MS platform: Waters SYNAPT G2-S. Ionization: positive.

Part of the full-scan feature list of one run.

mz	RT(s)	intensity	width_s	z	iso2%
543.353	705	9.3e2	8	2	-
565.370	705	8.2e2	10	2	-
413.142	705	7.4e2	8	1	-
587.380	705	5.5e2	6	2	-
609.397	705	4.8e2	9	-	-
372.191	705	4.7e2	9	-	-
457.299	706	2.0e3	9	-	-
283.078	706	1.8e3	8	-	-
357.173	706	1.4e3	35	-	-
521.338	706	1.0e3	7	-	-
477.310	706	9.7e2	9	2	-
371.189	706	7.2e2	29	-	-
311.295	706	5.1e2	9	-	-
429.304	706	4.9e2	5	-	-
892.572	709	1.4e3	13	-	-
499.325	709	9.6e2	9	2	-
105.063	709	9.0e2	13	-	-
980.638	709	8.1e2	7	1	-
455.297	709	4.8e2	8	-	-
936.612	709	1.4e3	6	1	-
355.227	711	3.5e3	6	1	-
892.581	711	3.2e3	9	1	-
577.221	711	2.6e3	6	1	15
561.244	711	2.2e3	6	1	-
453.794	711	1.8e3	8	-	-
377.210	711	1.3e3	6	-	-
400.384	711	1.2e3	8	-	-
556.292	711	8.4e2	8	-	-
832.540	711	6.6e2	6	1	-
257.189	711	6.6e2	10	-	-
913.508	711	5.0e2	10	-	-
365.140	713	2.1e4	10	1	3
848.550	713	4.1e3	7	1	14
163.070	713	2.5e3	10	-	-
105.026	713	1.5e3	10	-	-
479.282	713	1.2e3	10	-	-
312.363	713	9.4e2	7	-	-
978.430	713	6.4e2	13	1	-
381.114	715	6.8e3	10	1	10
804.520	715	4.0e3	8	1	10
325.214	715	2.4e3	12	1	-
805.522	715	2.0e3	8	1	-
118.058	715	7.4e2	19	-	-
495.256	715	7.1e2	18	-	-
760.492	717	2.0e3	11	-	-
203.102	717	1.1e3	11	-	-
716.461	717	9.0e2	9	1	-
962.456	717	5.8e2	13	1	-
399.256	719	2.8e4	11	1	-
505.195	719	1.2e4	9	1	10
421.239	719	1.1e4	7	1	-
489.221	719	9.8e3	9	1	-
395.211	719	9.0e3	9	1	3
299.161	719	4.6e3	9	-	-
484.264	719	3.1e3	13	-	-
199.069	719	1.7e3	13	-	-
438.217	719	1.4e3	7	-	-
225.109	719	1.3e3	11	-	-
467.237	719	1.2e3	14	1	-
161.090	719	8.2e2	9	-	-
672.433	719	8.0e2	11	-	-
335.127	722	3.9e4	9	1	2
351.102	722	1.5e4	9	-	-
149.017	722	5.2e3	9	-	-
313.236	722	2.6e3	7	-	-
405.267	722	1.8e3	8	1	-
91.047	722	1.5e3	9	-	-
329.210	722	1.3e3	9	-	-
163.033	722	1.2e3	7	-	-
269.208	722	1.1e3	10	-	-
276.052	722	1.0e3	7	-	-
377.214	722	9.8e2	12	-	-
251.162	722	6.7e2	13	-	-
219.170	724	8.3e2	18	-	-
388.398	727	3.0e3	4	1	-
255.229	728	5.4e2	11	-	-
277.213	728	5.3e2	17	-	-
301.141	730	2.1e4	8	1	2
149.017	730	7.3e3	9	1	-
317.116	730	2.4e3	6	-	-
273.184	732	3.2e3	8	1	-
163.033	732	1.1e3	9	-	-
121.021	732	1.1e3	7	-	-
205.081	732	7.2e2	10	-	-
191.138	735	1.3e3	11	1	-
181.117	735	9.2e2	9	-	-
252.157	736	1.2e3	4	-	-
790.579	737	8.4e2	4	1	-
746.553	738	1.9e3	5	1	-
365.142	738	5.2e2	11	-	-
137.076	739	6.3e2	4	-	-
839.313	739	5.5e2	6	-	-
702.524	740	4.1e3	6	1	11
214.212	740	6.3e2	6	-	-
679.424	740	6.5e2	11	-	-
181.104	740	6.2e2	17	-	-
575.117	742	8.5e3	8	1	-
658.494	742	5.3e3	8	1	-
613.075	742	4.8e3	8	1	-
597.101	742	4.4e3	9	1	-
592.145	742	3.3e3	8	1	-
378.265	742	5.4e2	11	-	-
614.466	744	6.3e3	8	1	-
570.437	744	5.8e3	8	1	-
571.438	744	1.6e3	8	-	-
591.370	744	1.0e3	9	-	-
810.586	744	9.6e2	10	-	-
619.420	744	5.3e2	8	-	-
526.407	747	4.6e3	8	-	-
766.560	747	1.2e3	7	1	-
531.363	747	8.6e2	11	-	-
509.381	747	8.4e2	8	-	-
190.105	747	6.7e2	17	-	-
227.197	749	3.8e3	10	1	-
483.380	749	7.1e2	4	-	-
443.306	749	6.8e2	5	1	-
459.277	749	5.2e2	4	-	-
678.501	750	2.4e3	4	-	-
465.352	750	8.6e2	5	-	-
399.276	750	7.4e2	12	-	-
369.355	750	5.4e2	36	-	-
265.251	750	5.7e2	5	-	-
634.471	751	1.6e3	4	1	-
427.287	751	5.0e2	5	-	-
179.123	751	4.9e2	12	-	-
708.582	752	7.9e2	3	-	-
595.389	752	7.3e2	4	-	-
550.447	753	7.3e2	12	-	-
639.418	753	5.0e2	2	-	-
590.443	753	1.7e3	6	1	-
228.229	753	1.3e3	7	-	-
573.875	754	5.7e2	5	-	-
595.891	754	5.0e2	2	-	-
611.372	754	4.9e2	5	-	-
567.347	754	4.8e2	4	-	-
283.223	754	2.5e3	5	1	-
546.414	754	1.8e3	6	1	-
343.226	754	9.8e2	4	-	-
270.278	755	2.0e3	5	-	-
117.063	755	1.5e3	5	-	-
502.384	755	1.4e3	7	1	-
327.252	755	1.4e3	4	-	-
284.231	755	6.2e2	9	-	-
349.299	755	6.0e2	2	-	-
115.048	755	5.3e2	3	-	-
368.428	756	3.4e3	7	1	-
329.211	756	4.9e2	9	-	-
331.225	757	1.6e3	7	1	-
313.214	757	1.0e3	14	1	-
441.329	757	9.5e2	8	-	-
614.462	757	8.0e2	9	-	-
419.283	757	7.7e2	8	-	-
458.356	757	6.7e2	9	-	-
255.209	757	6.7e2	8	-	-
235.166	757	6.5e2	75	-	-
485.358	757	6.0e2	3	-	-
463.312	757	5.9e2	8	-	-
507.337	757	5.1e2	7	-	-
291.230	757	5.0e2	15	-	-
375.255	758	7.9e2	8	-	-
397.300	758	5.0e2	14	-	-
425.221	760	1.6e3	6	-	-
441.196	760	6.3e2	6	-	-
414.435	760	5.5e2	6	-	-
668.640	761	6.2e2	29	-	-
638.629	762	1.1e3	22	1	-
864.559	762	5.9e2	5	-	-
297.218	762	5.9e2	12	-	-
708.586	763	1.1e3	26	-	-
111.071	765	4.7e2	16	-	-
309.204	767	7.0e3	7	-	-
78.992	767	4.8e2	33	-	-
144.976	770	7.6e2	115	-	-
218.151	770	5.6e2	97	-	-
155.123	773	2.7e3	123	-	-
165.986	773	6.2e2	50	-	-
164.087	773	5.1e2	22	-	-
928.741	773	4.7e2	16	-	-
98.954	775	5.1e3	86	-	-
297.239	775	4.2e3	11	1	-
100.950	775	2.3e3	67	-	-
113.957	775	1.4e3	75	-	-
124.958	775	1.2e3	40	-	-
115.957	775	7.1e2	33	-	-
95.053	775	5.2e2	37	-	-
251.044	777	3.8e3	6	-	-
141.977	777	1.7e3	78	-	-
228.228	777	1.4e3	11	-	-
99.962	777	9.9e2	42	-	-
122.957	777	7.9e2	78	-	-
169.139	779	7.3e2	63	-	-
99.505	779	7.0e2	35	-	-
90.500	779	5.2e2	61	-	-
556.456	781	1.4e3	9	-	-
311.256	781	1.3e3	17	-	-
103.949	781	1.2e3	80	-	-
672.549	781	6.1e2	11	-	-
419.289	781	5.9e2	11	-	-
823.346	781	5.2e2	83	-	-
139.982	783	3.6e3	84	-	-
606.485	783	6.7e2	31	-	-
691.526	783	5.2e2	13	-	-
363.313	786	4.3e3	7	-	-
341.268	786	3.6e3	7	-	-
407.344	786	2.2e3	7	-	-
357.244	786	2.0e3	11	-	-
96.954	786	1.1e3	82	-	-
429.323	786	8.3e2	7	-	-
195.118	786	6.7e2	15	-	-
126.953	786	5.6e2	38	-	-
664.534	788	6.7e2	62	-	-
143.953	790	5.8e2	50	-	-
703.571	790	5.5e2	15	-	-
243.133	790	5.4e2	29	-	-
140.112	792	1.1e3	98	-	-
570.433	792	5.3e2	29	-	-
269.098	794	1.2e5	9	1	4
241.066	794	3.3e3	9	-	-
884.705	794	1.3e3	19	1	16
184.029	794	1.2e3	11	-	-
213.032	794	9.7e2	7	-	-
541.328	800	6.1e2	11	-	-
123.069	800	5.7e2	29	-	-
551.518	800	5.2e2	23	-	-
139.092	802	1.1e3	47	-	-
128.112	802	7.7e2	41	-	-
215.100	802	6.3e2	74	-	-
355.285	804	1.4e3	15	-	-
371.260	804	7.7e2	19	-	-
170.091	804	5.5e2	56	-	-
228.265	804	5.4e2	116	-	-
311.257	806	5.6e3	13	1	-
917.434	806	2.1e3	7	-	-
901.458	806	1.8e3	11	-	-
664.557	806	1.1e3	13	-	-
897.503	806	8.1e2	7	-	-
154.128	806	4.9e2	53	-	-
111.072	808	9.8e2	33	-	-
107.053	808	8.6e2	29	-	-
182.957	808	6.9e2	46	-	-
524.466	808	5.7e2	9	-	-
840.331	808	5.2e2	33	-	-
153.108	811	5.0e3	99	-	-
110.064	811	4.3e3	108	-	-
111.085	811	3.9e3	123	1	-
122.065	811	3.9e3	92	-	-
149.076	811	3.5e3	107	-	-
112.080	811	3.2e3	113	-	-
126.096	811	2.9e3	90	-	-
163.092	811	2.8e3	99	-	-
138.096	811	2.8e3	99	-	-
192.120	811	2.7e3	84	-	-
136.080	811	2.7e3	110	-	-
165.108	811	2.4e3	94	-	-
190.104	811	2.1e3	66	-	-
137.076	811	2.1e3	79	-	-
150.096	811	2.0e3	107	-	-
178.104	811	1.8e3	47	-	-
177.108	811	1.7e3	98	-	-
167.124	811	1.6e3	96	-	-
194.135	811	1.6e3	81	-	-
180.119	811	1.5e3	84	-	-
202.104	811	1.4e3	25	-	-
152.112	811	1.3e3	98	-	-
179.124	811	1.2e3	107	-	-
231.132	811	1.2e3	9	-	-
206.136	811	1.1e3	41	-	-
188.089	811	1.1e3	78	-	-
97.069	811	1.1e3	86	-	-
141.952	811	1.1e3	49	-	-
229.117	811	9.4e2	17	-	-
219.131	811	9.4e2	42	-	-
164.113	811	9.1e2	23	-	-
114.095	811	8.3e2	62	-	-
453.793	811	8.3e2	44	-	-
162.097	811	8.2e2	34	-	-
663.478	811	8.1e2	64	1	-
191.124	811	7.6e2	82	-	-
70.058	811	7.5e2	30	-	-
189.108	811	7.4e2	17	-	-
125.076	811	7.4e2	79	-	-
243.131	811	7.0e2	11	-	-
187.092	811	6.7e2	21	-	-
208.152	811	6.6e2	19	-	-
108.048	811	6.1e2	86	-	-
137.981	811	6.0e2	82	-	-
233.147	811	5.9e2	34	-	-
147.060	811	5.9e2	79	-	-
137.101	811	5.8e2	38	-	-
146.065	811	5.6e2	44	-	-
220.152	811	5.2e2	61	-	-
948.783	811	5.2e2	17	-	-
85.069	811	5.2e2	47	-	-
160.081	811	5.1e2	44	-	-
113.100	811	4.8e2	34	-	-
142.091	811	4.8e2	65	-	-
256.261	813	1.9e3	8	-	-
97.961	813	1.5e3	90	-	-
173.076	813	6.6e2	41	-	-
193.141	813	6.1e2	27	-	-
337.237	813	5.9e2	21	-	-
176.099	813	4.7e2	82	-	-
340.322	817	7.6e2	9	-	-
123.060	817	5.7e2	84	-	-
218.136	817	5.3e2	34	-	-
166.092	817	5.3e2	101	-	-
675.539	817	5.2e2	79	-	-
236.165	817	4.9e2	84	-	-
441.305	819	1.9e3	67	1	-
840.674	819	1.7e3	11	1	-
457.280	819	1.6e3	55	1	-
148.081	819	1.2e3	105	-	-
457.300	819	5.7e2	75	-	-
419.322	819	5.2e2	49	-	-
245.149	819	4.7e2	67	-	-
270.278	821	7.3e3	9	-	-
494.576	821	9.4e2	11	-	-
135.060	821	7.5e2	55	-	-
551.515	821	6.6e2	15	-	-
282.278	824	1.1e3	13	-	-
98.064	824	6.0e2	112	-	-
536.179	824	5.9e2	21	1	-
121.069	824	5.8e2	80	-	-
179.088	824	5.1e2	19	-	-
550.643	826	5.5e3	17	1	8
640.608	826	2.5e3	11	-	-
167.087	826	6.0e2	49	-	-
164.076	826	5.9e2	49	-	-
692.518	826	5.8e2	81	-	-
174.073	826	4.9e2	11	-	-
109.069	828	1.6e3	113	-	-
204.120	828	1.0e3	68	-	-
140.075	828	9.2e2	42	-	-
301.076	828	5.3e2	65	-	-
610.596	830	2.0e3	11	-	-
761.595	830	5.5e2	36	-	-
719.538	830	5.1e2	25	-	-
139.080	830	4.9e2	59	-	-
413.272	832	4.8e3	11	1	-
149.017	832	8.2e2	21	-	-
113.064	832	6.9e2	82	-	-
216.120	832	6.8e2	51	-	-
196.151	832	4.7e2	81	-	-
429.247	834	2.8e3	11	1	-
720.558	834	5.3e2	23	-	-
393.303	838	3.5e3	11	1	-
133.057	838	1.2e3	80	-	-
409.276	838	1.1e3	11	-	-
120.049	838	7.4e2	79	-	-
181.140	838	6.4e2	33	-	-
193.103	838	5.8e2	33	-	-
175.092	840	2.3e3	78	-	-
161.076	840	1.4e3	75	-	-
174.085	840	1.3e3	63	-	-
123.085	840	7.8e2	55	-	-
152.076	840	6.0e2	55	-	-
151.092	842	4.2e3	107	-	-
134.065	842	1.7e3	71	-	-
217.116	842	9.2e2	65	-	-
125.101	842	8.6e2	98	-	-
95.053	842	8.2e2	66	-	-
696.674	842	8.0e2	19	1	-
83.053	842	6.9e2	37	-	-
636.014	842	4.9e2	15	-	-
176.088	844	1.4e3	88	-	-
233.150	844	6.6e2	26	-	-
125.064	844	4.8e2	105	-	-
570.436	844	4.7e2	45	-	-
796.645	846	2.9e3	15	1	-
526.409	846	4.9e2	45	-	-
124.080	848	4.0e3	113	-	-
551.519	848	7.7e2	44	-	-
666.661	851	9.2e2	22	1	-
635.508	851	8.0e2	25	2	-
931.796	853	6.2e2	41	-	-
181.103	855	9.8e2	41	-	-
152.095	855	4.9e2	19	-	-
705.531	857	1.5e3	28	1	-
540.461	857	8.2e2	5	-	-
840.325	857	7.4e2	32	-	-
219.133	857	6.2e2	18	-	-
719.548	859	1.2e3	35	-	-
691.515	859	1.1e3	30	-	-
947.772	859	1.0e3	27	-	-
733.563	859	8.3e2	50	1	-
747.582	859	7.4e2	15	-	-
677.496	859	6.4e2	32	-	-
678.500	859	5.3e2	10	-	-
457.359	859	5.1e2	12	-	-
105.947	859	5.1e2	131	-	-
391.347	860	1.4e3	8	-	-
182.185	860	6.6e2	53	-	-
565.331	860	5.7e2	17	-	-
385.276	863	8.2e2	7	-	-
369.301	863	6.6e2	8	-	-
258.898	863	4.8e2	26	-	-
522.610	865	2.4e3	13	1	-
761.596	865	7.0e2	28	-	-
747.572	865	5.8e2	15	-	-
203.098	865	4.9e2	7	-	-
